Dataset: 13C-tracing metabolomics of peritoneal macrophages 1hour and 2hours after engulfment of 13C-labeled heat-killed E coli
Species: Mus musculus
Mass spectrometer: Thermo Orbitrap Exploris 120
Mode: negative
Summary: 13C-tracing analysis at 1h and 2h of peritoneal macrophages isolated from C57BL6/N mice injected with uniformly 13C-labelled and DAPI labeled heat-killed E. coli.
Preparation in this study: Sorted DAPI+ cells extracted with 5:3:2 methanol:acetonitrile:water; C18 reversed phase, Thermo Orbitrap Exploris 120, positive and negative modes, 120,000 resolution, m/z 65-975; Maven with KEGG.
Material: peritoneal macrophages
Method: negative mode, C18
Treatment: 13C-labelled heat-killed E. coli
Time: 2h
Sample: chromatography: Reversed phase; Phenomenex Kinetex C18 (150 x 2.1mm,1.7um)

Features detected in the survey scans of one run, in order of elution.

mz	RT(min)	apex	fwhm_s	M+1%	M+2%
248.582	2.87	1.0e5	4	-	-
413.231	2.87	7.5e4	2	-	-
697.965	2.87	1.2e5	3	-	-
762.585	2.87	1.1e5	6	-	-
349.073	2.87	1.1e5	6	-	-
667.314	2.87	1.0e5	3	-	-
687.579	2.87	9.2e4	3	-	-
601.355	2.88	4.1e5	34	-	-
91.317	2.88	3.1e5	2	-	-
365.289	2.88	2.0e5	5	-	-
127.341	2.88	1.7e5	12	-	-
772.529	2.88	1.3e5	4	-	-
121.016	2.88	1.2e5	9	-	-
821.567	2.88	1.2e5	1	-	-
179.910	2.88	1.1e5	5	-	-
849.645	2.88	1.1e5	2	-	-
217.854	2.88	8.4e4	1	-	-
740.500	2.88	7.9e4	2	-	-
612.385	2.88	7.6e4	4	-	-
353.200	2.88	6.6e4	4	-	-
521.397	2.88	6.4e4	2	-	-
75.395	2.88	5.6e4	2	-	-
479.118	2.88	2.2e5	3	-	-
539.391	2.88	1.5e5	2	-	-
97.328	2.88	1.4e5	1	-	-
447.245	2.88	1.2e5	2	-	-
112.999	2.88	1.1e5	2	-	-
393.278	2.88	9.8e4	2	-	-
341.167	2.88	9.8e4	8	-	-
446.170	2.88	7.2e4	2	-	-
792.555	2.89	2.3e5	7	-	-
160.937	2.89	1.7e5	6	-	-
603.352	2.89	1.6e5	3	43	-
547.422	2.89	1.4e5	2	-	-
411.288	2.89	1.2e5	11	-	-
101.024	2.89	9.7e4	8	-	-
817.535	2.89	9.6e4	5	-	-
538.396	2.89	9.5e4	6	-	-
818.591	2.89	8.9e4	2	-	-
172.843	2.89	6.2e4	3	-	-
166.994	2.89	1.1e5	4	-	-
767.521	2.89	9.3e4	6	-	-
471.264	2.89	8.9e4	6	-	-
862.556	2.89	8.6e4	4	-	-
799.554	2.89	8.2e4	5	-	-
393.311	2.89	5.1e4	2	-	-
91.317	2.90	3.1e5	5	-	-
331.264	2.90	2.6e5	1	-	-
80.002	2.90	1.2e5	18	-	-
97.328	2.90	1.2e5	2	-	-
402.142	2.90	9.7e4	3	-	-
367.242	2.90	2.6e5	4	-	-
389.326	2.90	2.4e5	5	-	-
501.230	2.90	1.2e5	4	-	-
144.041	2.90	1.0e5	19	-	-
100.934	2.90	9.6e4	16	-	-
199.007	2.90	8.6e4	4	-	-
430.216	2.90	7.6e4	4	-	-
816.575	2.90	6.9e4	2	-	-
613.560	2.90	6.5e4	3	-	-
717.527	2.90	6.1e4	2	-	-
125.900	2.91	1.5e5	7	-	-
846.560	2.91	8.7e4	1	-	-
268.059	2.91	8.6e4	4	-	-
536.406	2.91	1.2e5	4	-	-
365.294	2.91	1.2e5	6	-	-
819.497	2.91	8.3e4	3	-	-
587.322	2.91	7.1e4	3	-	-
127.897	2.91	7.1e4	3	-	-
134.897	2.91	3.7e5	3	-	-
849.644	2.91	1.1e5	4	-	-
682.546	2.91	9.2e4	8	-	-
114.020	2.91	9.2e4	6	-	-
187.061	2.92	9.2e4	4	-	-
423.145	2.92	9.1e4	4	-	-
134.891	2.92	1.4e5	2	-	-
899.601	2.93	9.3e4	5	-	-
255.088	2.93	6.4e4	2	-	-
145.027	2.93	6.2e4	2	-	-
366.222	2.93	1.2e5	8	-	-
484.331	2.93	1.2e5	8	-	-
821.567	2.93	1.1e5	1	79	-
657.459	2.93	1.1e5	5	-	-
97.328	2.94	1.2e5	3	-	-
481.115	2.94	1.1e5	8	-	-
519.258	2.94	1.0e5	11	-	-
277.057	2.94	6.5e4	2	-	-
793.558	2.94	1.4e5	19	-	-
841.571	2.94	1.1e5	4	-	-
178.067	2.94	9.1e4	4	-	-
765.527	2.94	7.0e4	3	-	-
284.268	2.94	6.4e4	2	-	-
509.387	2.95	4.1e5	3	-	-
844.644	2.95	1.7e5	10	-	-
818.548	2.95	1.7e5	19	43	-
780.472	2.95	8.5e4	6	-	-
117.930	2.95	7.9e4	5	-	-
242.176	2.95	1.3e5	3	-	-
125.899	2.95	1.2e5	15	-	-
365.235	2.95	1.1e5	3	-	-
